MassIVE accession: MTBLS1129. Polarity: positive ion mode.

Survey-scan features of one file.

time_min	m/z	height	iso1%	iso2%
3.93	272.936	7.5e3	-	-
3.93	908.983	5.1e3	-	-
3.94	760.582	2.6e4	41	-
3.94	400.270	4.1e3	-	-
3.94	909.240	3.9e3	-	-
3.94	177.953	5.0e3	-	-
3.95	786.598	1.1e4	-	-
3.95	478.327	4.1e3	-	-
3.95	810.592	4.0e3	-	-
3.96	782.564	1.3e4	-	-
3.96	399.769	9.0e3	-	-
3.96	787.600	6.0e3	-	-
3.97	759.564	4.6e3	-	-
3.98	139.985	7.0e3	-	-
3.98	783.569	5.9e3	-	-
3.98	412.777	4.4e3	-	-
3.99	710.614	8.5e3	47	-
3.99	710.360	5.8e3	132	-
4.00	788.622	3.9e3	-	-
4.01	280.098	1.2e4	-	-
4.01	231.908	9.5e3	-	-
4.02	126.990	4.3e3	-	-
4.03	126.994	4.1e3	-	-
4.05	788.615	4.4e3	-	-
4.06	239.966	7.1e3	-	-
4.06	218.151	4.5e3	-	-
4.06	115.961	4.1e3	-	-
4.10	758.564	6.2e3	-	-
4.11	231.910	5.4e3	-	-
4.12	831.447	4.4e3	-	-
4.13	296.118	9.3e3	-	-
4.14	810.599	5.0e3	-	-
4.15	782.565	1.1e4	-	-
4.15	988.998	7.3e3	-	-
4.15	987.469	7.1e3	-	-
4.15	808.580	6.0e3	-	-
4.15	993.355	3.8e3	-	-
4.16	780.552	3.8e3	-	-
4.17	989.992	6.4e3	-	-
4.17	375.233	5.5e3	-	-
